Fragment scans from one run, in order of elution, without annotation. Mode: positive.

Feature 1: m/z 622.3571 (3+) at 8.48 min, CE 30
#|peak_mz|rel. int.
1|129.1028|100
2|207.0786|13
3|186.1237|11
4|242.1872|10
5|933.3139|8
6|523.5790|7
7|522.9547|7
8|173.0918|7
9|231.4947|6
10|291.9638|6
11|231.8860|6

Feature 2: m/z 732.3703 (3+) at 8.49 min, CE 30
#|peak_mz|rel. int.
1|783.4065|100
2|665.3326|44
3|646.3492|41
4|627.8054|40
5|896.4944|39
6|636.3064|31
7|784.4075|29
8|628.3043|25
9|636.8106|24
10|696.3804|21
11|425.2655|20
12|625.3409|18
13|759.4323|17
14|908.4753|16
15|666.3459|15
16|897.4924|13
17|647.3511|13
18|287.1506|13
19|697.3775|12
20|682.3754|12
21|156.0759|12
22|288.2057|11

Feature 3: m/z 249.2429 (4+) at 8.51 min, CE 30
#|peak_mz|rel. int.
1|140.1434|100
2|464.4169|25
3|358.3417|17
4|576.5444|16
5|302.2837|10
6|141.1465|9
7|465.4254|8
8|358.8430|7
9|603.5577|6
10|490.4336|6
11|577.5439|5
12|302.7836|5
13|602.5641|4
14|161.0965|4
15|245.7216|3
16|84.0819|3
17|351.3002|3
18|315.2909|3
19|359.3483|2
20|371.8505|2

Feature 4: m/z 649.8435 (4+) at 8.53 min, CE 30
#|peak_mz|rel. int.
1|274.1857|100
2|632.3061|65
3|816.4222|62
4|745.3824|58
5|240.1341|34
6|746.3846|20
7|944.5285|16
8|633.3058|16
9|239.1525|16
10|185.1283|15
11|242.1478|14
12|817.4201|13
13|1211.6263|13
14|706.3717|12
15|2061.1543|12
16|275.1922|12
17|1987.2317|11
18|570.3317|10
19|201.0899|10
20|725.3345|10
21|625.8298|10
22|233.1774|9

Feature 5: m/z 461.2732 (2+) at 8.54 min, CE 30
#|peak_mz|rel. int.
1|136.0758|100
2|129.1022|79
3|192.1016|41
4|237.1237|41
5|86.0969|40
6|160.0428|19
7|69.9817|15
8|84.0812|14
9|388.2541|12
10|247.1084|12
11|265.1165|9
12|187.1442|9
13|544.3461|9
14|526.3283|8
15|243.1338|8
16|413.2497|8
17|72.0817|8
18|242.1515|6
19|285.1947|6
20|176.0692|6
21|371.2325|6
22|88.0762|6

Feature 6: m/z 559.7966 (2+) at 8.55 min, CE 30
#|peak_mz|rel. int.
1|189.1068|100
2|86.0970|91
3|132.1013|70
4|129.1023|61
5|84.0812|52
6|217.0999|25
7|789.3492|22
8|870.4020|22
9|888.4073|21
10|231.1710|21
11|172.0810|20
12|89.0604|17
13|644.2382|17
14|280.0710|13
15|199.6454|13
16|503.9351|13
17|287.0999|13
18|195.8738|12
19|118.7420|11
20|77.4931|11

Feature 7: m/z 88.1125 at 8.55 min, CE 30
#|peak_mz|rel. int.
1|70.0661|100
2|72.9987|10
3|69.0707|4
4|72.0451|3
5|56.0506|3
6|68.0503|2
7|71.0691|2
8|60.0817|2

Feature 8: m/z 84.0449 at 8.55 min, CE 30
#|peak_mz|rel. int.
1|84.0453|100
2|56.0506|19
3|55.0551|5
4|69.9162|2
5|56.9659|1
6|71.9530|1
7|53.0031|1

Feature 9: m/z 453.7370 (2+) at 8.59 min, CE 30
#|peak_mz|rel. int.
1|86.0969|100
2|591.2522|87
3|592.2620|22
4|704.3312|20
5|90.0555|19
6|69.6001|12
7|705.3403|5
8|593.2589|4
9|203.1394|4
10|87.1005|4
11|789.4124|4
12|338.6741|3
13|339.1712|3
14|519.2653|3
15|574.2271|2
16|287.1507|2
17|70.0661|2

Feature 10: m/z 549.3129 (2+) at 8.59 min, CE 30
#|peak_mz|rel. int.
1|86.0969|100
2|205.0837|51
3|136.0623|47
4|243.1338|37
5|215.1382|36
6|458.2239|34
7|129.1023|26
8|84.0812|24
9|369.1787|23
10|794.4854|22
11|254.1485|20
12|90.0555|19
13|509.3104|19
14|651.4163|16
15|187.0714|16
16|120.0811|16
17|100.4482|14
18|152.5455|14
19|197.2118|13
20|130.5530|13
21|83.6079|11

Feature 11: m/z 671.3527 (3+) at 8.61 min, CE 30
#|peak_mz|rel. int.
1|311.1218|100
2|1031.6089|62
3|1032.6235|33
4|148.0597|31
5|1003.6031|29
6|636.8578|27
7|313.1513|27
8|465.2152|26
9|932.5571|24
10|242.1157|21
11|224.1033|20
12|1004.5989|18
13|622.8411|16
14|185.0924|15
15|637.3611|15
16|675.3632|15
17|618.3397|12
18|312.1289|12
19|155.0801|11
20|331.6501|11
21|398.0120|11
22|228.0983|10

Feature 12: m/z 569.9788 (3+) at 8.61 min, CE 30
#|peak_mz|rel. int.
1|136.0763|100
2|235.1447|56
3|947.5040|45
4|948.5057|19
5|1161.6283|19
6|172.0703|16
7|407.8454|14
8|1060.5914|14
9|577.3063|12
10|890.4954|11
11|236.1470|11
12|705.4113|11
13|129.1023|10
14|285.1536|9
15|1457.4113|9
16|591.2902|8
17|530.8001|8
18|1061.6077|8
19|490.8895|8
20|263.1378|7
21|158.6862|7
22|180.5169|7

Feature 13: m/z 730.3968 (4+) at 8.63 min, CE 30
#|peak_mz|rel. int.
1|213.1588|100
2|968.5123|71
3|968.0276|62
4|869.7902|61
5|870.1315|60
6|1219.6196|58
7|870.4477|57
8|1168.1146|56
9|1117.5916|51
10|969.0311|47
11|1024.5468|46
12|1219.1508|45
13|813.0845|42
14|1025.0417|42
15|904.4613|40
16|1117.0947|37
17|1220.1364|37
18|1118.0900|35
19|1167.6140|33
20|903.1472|32
21|813.4194|31
22|903.9789|31

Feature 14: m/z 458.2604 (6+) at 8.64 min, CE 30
#|peak_mz|rel. int.
1|253.1676|100
2|512.3199|86
3|641.3625|70
4|795.4579|70
5|270.1911|64
6|695.9001|62
7|770.4087|61
8|696.4004|49
9|614.3486|42
10|466.2733|41
11|530.6376|36
12|613.3677|33
13|672.8896|32
14|686.8777|29
15|466.7703|29
16|795.9527|28
17|530.9740|27
18|621.6927|27
19|622.3548|27
20|621.3547|27
21|673.3865|26
22|484.3333|25

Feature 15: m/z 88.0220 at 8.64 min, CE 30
#|peak_mz|rel. int.
1|70.0661|100
2|72.9987|10
3|69.0706|7
4|56.0506|3
5|68.0503|3

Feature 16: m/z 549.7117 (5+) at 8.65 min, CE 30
#|peak_mz|rel. int.
1|770.4066|100
2|621.3535|58
3|641.3601|49
4|771.4008|41
5|621.6906|39
6|795.4584|36
7|795.9503|35
8|695.8936|32
9|512.3203|29
10|622.0265|27
11|696.3980|25
12|742.4177|24
13|549.7104|23
14|759.9303|23
15|760.4430|21
16|625.8575|20
17|615.6779|19
18|659.3858|16
19|622.3592|15
20|494.5394|15
21|626.1063|15
22|796.4581|15

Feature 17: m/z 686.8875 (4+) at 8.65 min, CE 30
#|peak_mz|rel. int.
1|686.8955|100
2|770.4088|96
3|795.9539|79
4|795.4631|76
5|931.5327|55
6|932.0200|45
7|695.8959|43
8|759.9279|38
9|771.4058|36
10|655.3601|35
11|682.8827|35
12|696.3819|34
13|655.1218|34
14|760.4482|34
15|641.3651|33
16|654.8671|31
17|940.5001|31
18|796.4613|29
19|1027.5542|28
20|742.4169|28
21|731.4172|26
22|682.6277|26

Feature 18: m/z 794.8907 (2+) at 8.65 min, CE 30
#|peak_mz|rel. int.
1|636.3078|100
2|665.3363|94
3|627.8076|93
4|136.0764|65
5|636.8104|64
6|628.2986|57
7|908.4528|43
8|641.7919|33
9|287.1504|33
10|666.3463|31
11|692.8569|31
12|177.0869|30
13|550.3218|26
14|1271.5968|24
15|201.1227|23
16|909.4692|23
17|304.1772|22
18|682.3785|20
19|120.0816|18
20|568.7847|18
21|641.3015|17
22|618.7919|17

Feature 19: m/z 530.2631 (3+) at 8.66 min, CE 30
#|peak_mz|rel. int.
1|177.0867|100
2|136.0764|83
3|627.8082|65
4|665.3328|52
5|636.3068|36
6|628.3000|34
7|287.1509|30
8|636.8062|28
9|666.3486|22
10|120.0816|21
11|628.8063|19
12|304.1774|17
13|159.0756|17
14|559.7714|16
15|908.4554|16
16|682.3755|15
17|129.1023|14
18|627.3174|13
19|560.2742|13
20|637.3154|13
21|550.3212|13
22|513.7543|12

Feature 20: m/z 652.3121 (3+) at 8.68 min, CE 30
#|peak_mz|rel. int.
1|314.1360|100
2|526.2712|76
3|826.3878|60
4|159.0591|59
5|171.1131|57
6|187.0550|56
7|205.0641|54
8|266.1265|53
9|286.1242|51
10|261.1572|50
11|528.2345|47
12|996.4944|43
13|199.1060|42
14|760.3676|39
15|663.3409|38
16|394.2211|38
17|244.1292|37
18|385.2101|33
19|778.3800|32
20|413.2019|32
21|226.1182|31
22|240.1342|31

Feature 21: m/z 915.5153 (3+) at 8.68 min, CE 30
#|peak_mz|rel. int.
1|915.5076|100
2|872.8160|33
3|873.1562|32
4|910.1703|31
5|873.4746|28
6|909.8325|26
7|910.5074|20
8|873.8177|19
9|910.8462|12
10|1238.6644|8
11|253.1680|7
12|867.1406|6
13|874.1620|5
14|867.4780|5
15|988.5862|5
16|1053.1027|4
17|1239.1699|4
18|904.5204|4
19|872.4754|4
20|1238.1749|4
21|270.1911|4
22|770.4086|3

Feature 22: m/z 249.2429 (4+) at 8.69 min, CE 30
#|peak_mz|rel. int.
1|140.1438|100
2|464.4182|24
3|358.3429|20
4|576.5463|16
5|302.2793|10
6|358.8446|9
7|141.1471|8
8|603.5619|7
9|465.4272|6
10|577.5468|6
11|490.4350|5
12|602.5629|4
13|70.1051|4
14|84.0819|4
15|302.7834|3
16|204.1398|3
17|351.3002|3
18|161.0965|2
19|371.8505|2

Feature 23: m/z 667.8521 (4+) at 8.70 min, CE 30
#|peak_mz|rel. int.
1|966.5155|100
2|235.0935|73
3|483.7675|59
4|694.0494|54
5|967.5096|50
6|693.7047|49
7|217.0820|43
8|232.1101|40
9|484.2614|39
10|543.3085|37
11|507.7745|33
12|557.3160|30
13|731.7507|29
14|240.1341|25
15|700.3915|24
16|1122.6106|24
17|694.3829|23
18|943.5106|22
19|839.9525|20
20|1113.6039|20
21|1150.6294|19
22|1079.6144|19

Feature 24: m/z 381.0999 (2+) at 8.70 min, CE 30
#|peak_mz|rel. int.
1|160.0428|100
2|298.0526|24
3|231.0443|20
4|114.0379|18
5|177.0327|17
6|217.0635|12
7|130.0507|11
8|176.0713|10
9|235.0219|8
10|220.0420|6
11|161.0470|5
12|122.0277|5
13|354.8364|4
14|295.0733|4
15|145.0611|4
16|297.0888|3
17|116.0708|3
18|221.1294|3
19|527.1316|3
20|70.0661|2
21|91.0551|2
22|153.9996|2

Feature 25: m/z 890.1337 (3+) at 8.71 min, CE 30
#|peak_mz|rel. int.
1|232.1106|100
2|235.0939|79
3|1555.8030|77
4|966.5176|71
5|1556.7894|64
6|217.0817|37
7|473.2567|34
8|483.7651|34
9|1040.5665|33
10|455.2494|32
11|967.5190|31
12|943.5074|31
13|1040.0496|30
14|543.3109|30
15|1557.7915|29
16|1538.7509|28
17|1122.6105|27
18|215.0843|27
19|1113.6038|26
20|530.2784|26
21|1321.6793|25
22|693.7065|23

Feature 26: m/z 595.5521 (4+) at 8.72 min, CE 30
#|peak_mz|rel. int.
1|518.2775|100
2|677.3480|91
3|631.9933|83
4|562.7845|72
5|568.2664|66
6|631.6592|61
7|765.3992|60
8|554.2738|53
9|677.6810|51
10|678.0131|51
11|946.9755|51
12|1114.5687|47
13|563.2771|45
14|628.3481|44
15|251.1052|44
16|668.0159|43
17|619.3115|42
18|668.3436|38
19|372.1975|35
20|403.2444|34
21|761.4026|34
22|519.2764|33

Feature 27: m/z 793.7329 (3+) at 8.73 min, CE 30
#|peak_mz|rel. int.
1|1114.5568|100
2|1115.5778|59
3|562.7836|55
4|554.2712|47
5|518.2780|44
6|563.2773|40
7|956.5074|31
8|1227.6654|31
9|1027.5410|30
10|554.7661|27
11|761.3977|21
12|756.4276|21
13|568.2668|20
14|885.4730|18
15|1228.6433|18
16|1116.5703|18
17|957.5146|16
18|1028.5284|15
19|619.3190|14
20|568.7662|14
21|636.3174|13
22|610.8111|12

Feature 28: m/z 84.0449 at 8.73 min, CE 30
#|peak_mz|rel. int.
1|84.0453|100
2|56.0506|18
3|55.0552|7
4|69.9150|3
5|56.9655|1
6|71.9524|1

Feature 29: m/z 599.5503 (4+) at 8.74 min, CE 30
#|peak_mz|rel. int.
1|518.2777|100
2|562.7861|66
3|554.2728|51
4|631.9927|50
5|267.1009|34
6|563.2798|33
7|628.3469|32
8|765.4037|32
9|403.2444|31
10|372.1975|31
11|947.4813|28
12|677.6829|28
13|677.3484|27
14|535.3056|27
15|486.7382|26
16|1067.5706|26
17|256.1779|26
18|961.5214|25
19|409.7110|25
20|836.4770|24
21|519.2764|24
22|668.3436|23

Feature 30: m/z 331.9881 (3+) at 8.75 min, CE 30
#|peak_mz|rel. int.
1|140.1439|100
2|715.6719|18
3|603.5623|16
4|427.9152|12
5|371.8510|11
6|716.6903|9
7|428.4113|8
8|141.1469|8
9|604.5618|7
10|86.0969|6
11|98.9845|5
12|169.0865|5
13|372.3474|5
14|742.6888|5
15|219.1345|5
16|741.6919|4
17|464.4190|4
18|629.5760|4
19|201.1222|3
20|173.1283|3
21|69.7336|3
22|576.5455|2

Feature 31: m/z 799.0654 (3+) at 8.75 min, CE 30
#|peak_mz|rel. int.
1|562.7806|100
2|1066.5718|82
3|1130.5736|71
4|518.2756|66
5|1067.5706|49
6|554.2728|46
7|908.5072|40
8|563.2798|37
9|761.4026|36
10|1131.5466|36
11|567.7696|35
12|619.3178|32
13|972.5016|31
14|554.7681|30
15|1043.5355|29
16|947.5090|23
17|568.7589|23
18|1179.6337|20
19|1132.5581|20
20|619.8151|19
21|519.2764|18
22|932.4760|18

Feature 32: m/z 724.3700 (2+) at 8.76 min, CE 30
#|peak_mz|rel. int.
1|1114.5680|100
2|193.0979|86
3|221.0919|62
4|136.0755|43
5|956.4924|43
6|1115.5452|40
7|1027.5127|39
8|756.4060|30
9|129.1023|21
10|110.0718|19
11|957.4905|19
12|885.4510|18
13|201.1251|17
14|1098.5671|15
15|995.5107|14
16|1227.6644|13
17|792.6830|12
18|886.4515|12
19|961.4932|12
20|421.2111|12
21|104.0533|12
22|689.3604|11

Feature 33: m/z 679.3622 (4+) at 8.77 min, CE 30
#|peak_mz|rel. int.
1|200.1386|100
2|247.1304|38
3|1078.5723|34
4|1091.5898|32
5|1912.4476|26
6|1203.6656|25
7|957.5184|25
8|844.4264|23
9|904.9853|23
10|1079.0427|22
11|991.5009|22
12|231.1243|22
13|619.3470|19
14|417.1816|19
15|210.7094|19
16|277.4270|18
17|531.2643|18
18|751.7317|18
19|928.0090|18
20|445.7039|18
21|239.1490|18
22|543.6841|17

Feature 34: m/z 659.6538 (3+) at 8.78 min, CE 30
#|peak_mz|rel. int.
1|1114.5549|100
2|956.5049|62
3|136.0762|59
4|226.1186|49
5|1115.5752|44
6|814.3881|44
7|756.4219|44
8|1027.5382|37
9|750.3010|34
10|209.0915|33
11|800.3971|30
12|885.4735|29
13|1227.6619|29
14|745.8602|28
15|814.8943|25
16|733.2809|24
17|765.3960|23
18|251.1054|23
19|957.4885|22
20|462.1622|22
21|359.1541|20
22|746.3629|20

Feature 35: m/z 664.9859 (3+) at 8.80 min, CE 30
#|peak_mz|rel. int.
1|1066.5743|100
2|226.1187|85
3|1130.5702|71
4|209.0912|52
5|908.5020|50
6|1067.5760|46
7|462.1630|46
8|972.5016|39
9|359.1545|35
10|979.5292|34
11|267.1009|33
12|1131.5828|32
13|708.4239|31
14|837.4646|31
15|750.3068|31
16|901.4582|29
17|361.6594|27
18|733.2734|27
19|244.1292|27
20|772.4207|26
21|1043.5356|25
22|1243.6481|24

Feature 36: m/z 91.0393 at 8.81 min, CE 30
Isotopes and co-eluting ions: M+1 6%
#|peak_mz|rel. int.
1|72.0816|100
2|59.0308|22
3|73.0465|14
4|70.0662|12
5|77.0415|12
6|56.0506|3

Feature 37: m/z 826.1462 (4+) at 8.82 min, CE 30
#|peak_mz|rel. int.
1|280.1280|100
2|762.4350|92
3|663.3570|91
4|246.0758|90
5|263.1004|84
6|325.1851|57
7|1167.0164|46
8|592.3277|45
9|1158.0315|45
10|511.2562|44
11|396.2256|40
12|564.3335|38
13|270.1827|36
14|947.4535|35
15|1019.5307|34
16|763.4391|33
17|967.4586|32
18|242.1514|31
19|664.3628|31
20|1167.5459|30
21|890.4951|30
22|1235.6171|29

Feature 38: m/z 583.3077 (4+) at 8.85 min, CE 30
#|peak_mz|rel. int.
1|716.4101|100
2|717.4104|31
3|228.1345|27
4|886.5013|26
5|815.4717|18
6|171.1135|15
7|358.7087|11
8|887.5012|11
9|1203.5411|11
10|299.1736|10
11|1014.6032|10
12|894.4628|10
13|718.4181|8
14|816.4882|7
15|960.4775|7
16|894.9685|7
17|619.3607|7
18|699.3831|6
19|996.0079|6
20|1015.6198|6
21|959.9941|6
22|313.2247|6

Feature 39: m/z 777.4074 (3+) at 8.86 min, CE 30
#|peak_mz|rel. int.
1|716.4099|100
2|228.1343|45
3|886.5235|39
4|717.4129|34
5|815.4697|23
6|1014.6039|21
7|299.1730|19
8|313.2245|17
9|171.1133|17
10|887.5029|15
11|960.5013|14
12|995.5091|14
13|894.9678|13
14|996.0131|13
15|959.9992|12
16|1203.5435|11
17|1127.6990|10
18|1015.6174|10
19|894.4637|10
20|1361.8097|10
21|996.5228|10
22|1109.0752|9

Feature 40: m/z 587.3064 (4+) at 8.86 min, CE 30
#|peak_mz|rel. int.
1|716.4111|100
2|717.4135|39
3|886.5042|23
4|815.4708|19
5|228.1342|17
6|358.7082|16
7|171.1130|10
8|718.4180|10
9|1014.6088|10
10|1219.5452|9
11|894.9731|9
12|699.3906|8
13|1106.4485|8
14|816.4678|7
15|858.9473|7
16|619.3617|7
17|1220.5151|7
18|887.5287|6
19|1107.4614|6
20|859.4490|6
21|1015.5903|5
22|895.4812|5

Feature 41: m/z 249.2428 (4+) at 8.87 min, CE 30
#|peak_mz|rel. int.
1|140.1438|100
2|464.4168|23
3|576.5457|16
4|358.3421|16
5|141.1468|10
6|358.8453|9
7|302.2794|9
8|577.5455|6
9|490.4366|6
10|603.5600|5
11|465.4157|5
12|302.7834|4
13|161.0965|4
14|602.5629|4
15|359.3483|3
16|70.5526|3
17|351.3002|3
18|84.0812|3
19|315.2910|3
20|604.5599|2
21|371.8505|2
22|204.1371|2

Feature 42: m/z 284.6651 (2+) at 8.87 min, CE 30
#|peak_mz|rel. int.
1|120.0811|100
2|287.1510|33
3|72.0817|29
4|421.2532|25
5|304.1776|24
6|166.0868|16
7|121.0845|7
8|422.2551|5
9|375.2546|5
10|404.2266|5
11|245.1272|4
12|140.1439|4
13|58.0659|4
14|288.1548|4
15|274.1862|4
16|211.1569|3
17|305.1812|3
18|70.9596|3
19|256.1780|3
20|138.0667|3
21|403.2445|2
22|228.1834|2

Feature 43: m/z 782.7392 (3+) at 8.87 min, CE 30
#|peak_mz|rel. int.
1|716.4099|100
2|886.4979|37
3|717.4108|32
4|228.1344|31
5|815.4678|21
6|887.4999|14
7|1014.6088|11
8|935.9968|11
9|171.1130|9
10|313.2248|9
11|299.1732|9
12|816.4899|9
13|894.4654|9
14|1015.6210|9
15|936.4858|8
16|718.4180|8
17|1219.5452|7
18|1476.8108|7
19|1361.8087|7
20|699.3906|6
21|1268.6011|6
22|1117.0660|6

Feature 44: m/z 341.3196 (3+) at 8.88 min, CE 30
#|peak_mz|rel. int.
1|140.1439|100
2|631.5475|27
3|743.6736|23
4|385.8504|20
5|632.5510|15
6|441.9094|14
7|386.3456|10
8|141.1469|9
9|770.6729|9
10|744.6665|7
11|657.5620|7
12|442.4113|4
13|771.6884|4
14|492.4095|4
15|757.8287|3
16|783.8047|3
17|836.9593|3
18|558.1171|3
19|386.8431|3
20|90.4973|3
21|84.0819|3
22|518.4247|3

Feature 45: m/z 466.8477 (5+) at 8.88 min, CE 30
#|peak_mz|rel. int.
1|716.4100|100
2|717.4106|37
3|358.7084|23
4|886.5004|22
5|228.1348|18
6|175.0894|13
7|615.3608|13
8|203.0844|13
9|976.3964|12
10|171.1130|12
11|815.4730|10
12|308.1608|8
13|1014.6088|8
14|588.2743|8
15|816.4678|8
16|619.3617|8
17|699.3906|7
18|887.5287|7
19|553.7657|7
20|863.3093|6
21|894.9731|6
22|894.4655|6

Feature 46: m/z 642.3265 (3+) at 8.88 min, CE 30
#|peak_mz|rel. int.
1|770.8946|100
2|770.4067|76
3|734.8706|75
4|784.4085|53
5|748.8859|51
6|771.4037|47
7|735.3872|43
8|749.3915|38
9|667.3452|36
10|233.1639|31
11|199.1087|28
12|667.8524|27
13|897.9517|26
14|784.9088|25
15|883.4552|23
16|227.1050|22
17|658.8431|22
18|653.3442|22
19|243.1338|21
20|653.8514|21
21|594.3154|21
22|749.8781|20

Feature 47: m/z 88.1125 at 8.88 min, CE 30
#|peak_mz|rel. int.
1|70.0661|100
2|72.9986|9
3|56.0506|4
4|72.0451|3
5|69.0706|3
6|68.0503|2
7|71.0691|2
8|60.0817|2

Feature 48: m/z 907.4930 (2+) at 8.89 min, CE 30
#|peak_mz|rel. int.
1|787.4376|100
2|230.1147|57
3|788.4429|41
4|358.1743|39
5|599.3206|24
6|486.2368|20
7|670.3553|18
8|323.1719|16
9|313.1880|15
10|471.2596|14
11|671.3527|11
12|789.4333|11
13|600.3245|11
14|214.1538|11
15|1144.6193|10
16|129.1023|9
17|341.1466|9
18|212.1029|8
19|571.3277|8
20|1255.6729|8
21|784.4501|8
22|956.5356|8

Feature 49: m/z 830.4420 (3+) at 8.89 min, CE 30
#|peak_mz|rel. int.
1|359.1517|100
2|230.1146|77
3|358.1747|54
4|1104.6338|48
5|1462.7582|43
6|213.0881|40
7|262.1044|38
8|1005.5659|31
9|341.1465|28
10|186.1237|28
11|769.4363|26
12|1463.7640|25
13|1105.6111|25
14|313.1880|23
15|360.1572|22
16|458.2331|22
17|906.4847|21
18|195.0753|19
19|185.0924|18
20|599.3212|18
21|670.3638|18
22|214.1568|17

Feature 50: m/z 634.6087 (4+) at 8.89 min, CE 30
#|peak_mz|rel. int.
1|731.4125|100
2|759.4139|84
3|609.8245|51
4|887.5287|49
5|366.2162|42
6|460.2212|36
7|2116.4714|33
8|760.4073|29
9|470.7554|28
10|1055.9547|28
11|792.1540|27
12|357.8861|26
13|479.7561|26
14|738.4228|26
15|183.1118|25
16|1136.0365|25
17|263.9982|24
18|231.1710|24
19|186.1237|23
20|190.2690|21

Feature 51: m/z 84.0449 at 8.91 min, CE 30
#|peak_mz|rel. int.
1|84.0453|100
2|56.0506|20
3|55.0552|8
4|71.9524|1
5|56.9659|1

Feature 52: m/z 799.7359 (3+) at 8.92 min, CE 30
#|peak_mz|rel. int.
1|276.1342|100
2|277.1195|85
3|166.0873|76
4|187.1447|75
5|889.5344|53
6|212.1027|52
7|579.3641|42
8|216.0991|39
9|462.2882|38
10|431.2675|33
11|445.2669|31
12|215.1382|28
13|788.4874|28
14|313.1512|26
15|231.1110|25
16|1476.8108|24
17|703.3898|24
18|294.1478|23
19|186.0876|23
20|1477.7802|22
21|1002.6086|22
22|295.1408|20

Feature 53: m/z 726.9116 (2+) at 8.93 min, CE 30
#|peak_mz|rel. int.
1|753.4996|100
2|187.1077|32
3|754.5010|32
4|330.1314|24
5|129.1022|21
6|938.6200|20
7|215.1019|18
8|283.1403|11
9|186.1233|10
10|1052.6454|10
11|543.3597|8
12|1053.6479|7
13|726.9120|6
14|881.5903|6
15|939.5923|5
16|755.4991|5
17|1238.7129|5
18|640.4091|5
19|1123.6819|4
20|424.2694|4
21|331.1295|4
22|1035.6199|4

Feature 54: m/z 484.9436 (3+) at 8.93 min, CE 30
#|peak_mz|rel. int.
1|187.1078|100
2|753.5012|79
3|754.5042|28
4|129.1023|23
5|283.1411|18
6|186.1237|13
7|127.0866|13
8|142.0868|12
9|215.1023|11
10|169.0973|8
11|543.3717|7
12|159.0756|6
13|735.4819|6
14|358.1367|6
15|188.1119|5
16|1201.8461|5
17|656.4598|5
18|424.2612|5
19|174.2771|4
20|229.6814|4
21|367.4023|4
22|113.3114|4

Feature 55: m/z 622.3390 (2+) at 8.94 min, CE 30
#|peak_mz|rel. int.
1|243.1331|100
2|86.0968|84
3|215.1378|41
4|129.1023|30
5|340.1984|28
6|212.1029|24
7|661.3364|17
8|120.0661|16
9|356.2161|13
10|542.2682|13
11|471.2500|12
12|102.0551|12
13|228.1343|12
14|1210.9469|10
15|453.2321|9
16|600.8271|9
17|199.1807|9
18|230.1146|9
19|323.1721|9
20|141.1024|9
21|244.1365|8
22|323.4698|8

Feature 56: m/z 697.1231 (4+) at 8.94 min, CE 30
#|peak_mz|rel. int.
1|201.0875|100
2|200.1392|52
3|844.4258|20
4|633.3289|18
5|949.4521|18
6|1079.0427|17
7|1203.6655|15
8|417.1816|14
9|991.5008|13
10|229.1179|13
11|786.0779|13
12|1078.5721|13
13|231.1243|12
14|785.7645|11
15|1104.6006|11
16|683.3740|11
17|673.3368|11
18|574.8016|11
19|430.2330|10
20|583.8070|10
21|1090.5642|9
22|1067.5374|9

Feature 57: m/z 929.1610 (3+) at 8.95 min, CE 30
#|peak_mz|rel. int.
1|200.1389|100
2|201.0875|76
3|844.4224|36
4|229.1172|35
5|1029.5361|29
6|633.3359|26
7|1203.6655|24
8|949.4760|23
9|301.1857|22
10|1204.6564|21
11|1104.6006|21
12|1066.5455|20
13|430.2330|19
14|1178.6351|18
15|619.3323|17
16|1185.6123|17
17|417.1816|17
18|1076.5928|16
19|1302.7448|16
20|786.4125|16
21|415.2006|15
22|823.4602|15

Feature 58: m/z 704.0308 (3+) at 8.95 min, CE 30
#|peak_mz|rel. int.
1|935.4230|100
2|577.3178|88
3|1119.5469|59
4|1048.5077|54
5|936.4268|35
6|1120.5438|35
7|1049.5083|33
8|578.3190|28
9|239.1490|24
10|201.0872|22
11|1247.6510|22
12|240.1341|20
13|226.1182|17
14|878.4210|17
15|622.2960|17
16|232.1105|16
17|223.0917|16
18|1121.5769|13
19|880.4741|12
20|200.1386|12
21|692.3397|12
22|159.0908|12

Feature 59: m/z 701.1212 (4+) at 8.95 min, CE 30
#|peak_mz|rel. int.
1|201.0876|100
2|200.1394|51
3|229.1179|27
4|231.0976|19
5|619.3324|18
6|756.4058|16
7|633.8351|16
8|574.8016|15
9|949.4483|15
10|203.1035|15
11|1220.6365|15
12|844.4264|14
13|575.2986|14
14|301.1857|14
15|417.1816|14
16|785.4095|13
17|846.4781|13
18|764.9219|13
19|1014.5474|13
20|732.4266|12
21|683.3740|12
22|313.3247|12

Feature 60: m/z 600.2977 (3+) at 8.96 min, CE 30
#|peak_mz|rel. int.
1|131.1182|100
2|262.1045|58
3|129.1023|44
4|225.1218|38
5|148.0597|37
6|245.0762|36
7|242.1515|36
8|204.0818|34
9|208.0970|34
10|725.3346|30
11|240.0989|30
12|360.1573|29
13|228.0493|28
14|217.1363|25
15|598.2790|24
16|460.2400|21
17|152.0570|20
18|232.0770|19
19|325.8890|19
20|602.3525|18
21|948.5057|18
22|427.2190|18

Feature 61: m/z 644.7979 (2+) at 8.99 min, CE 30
#|peak_mz|rel. int.
1|148.0612|100
2|244.0925|90
3|357.1419|84
4|219.0973|77
5|229.0813|59
6|246.1089|41
7|470.2257|39
8|114.0551|38
9|133.0613|29
10|553.2617|28
11|101.0716|25
12|102.0558|24
13|231.0974|23
14|130.0504|19
15|571.2762|17
16|369.1375|17
17|258.1095|15
18|488.1992|15
19|387.1532|13
20|226.0820|13
21|682.3103|13
22|201.0874|13

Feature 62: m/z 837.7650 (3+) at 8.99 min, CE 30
#|peak_mz|rel. int.
1|250.1234|100
2|244.1291|86
3|226.1181|81
4|207.1126|54
5|227.1017|42
6|350.1351|42
7|1017.5210|36
8|753.0560|34
9|235.1072|34
10|1018.0483|32
11|752.7224|29
12|326.1729|25
13|1026.0156|23
14|753.3945|23
15|1572.8129|21
16|209.0917|21
17|1018.5407|20
18|363.2091|18
19|684.3381|18
20|1025.5160|17
21|233.0963|16
22|242.1871|16

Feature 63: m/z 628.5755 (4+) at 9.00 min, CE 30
#|peak_mz|rel. int.
1|250.1234|100
2|207.1128|93
3|226.1183|55
4|227.1015|43
5|244.1294|39
6|235.1084|29
7|326.1749|28
8|704.3284|24
9|1017.5269|23
10|242.1871|21
11|577.3062|20
12|836.9360|19
13|233.0964|17
14|363.2103|16
15|803.3950|16
16|1018.5128|16
17|855.4482|15
18|837.9244|13
19|1018.0505|13
20|199.1087|13
21|940.4943|12
22|209.0913|12

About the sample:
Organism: Homo sapiens
MS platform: Agilent 6545 QTOF
Material: breast cancer cells
Extract: 80% methanol
Genotype: KDM2B knockdown (shKDM2B)
Strain: MDA-MB-231
Sample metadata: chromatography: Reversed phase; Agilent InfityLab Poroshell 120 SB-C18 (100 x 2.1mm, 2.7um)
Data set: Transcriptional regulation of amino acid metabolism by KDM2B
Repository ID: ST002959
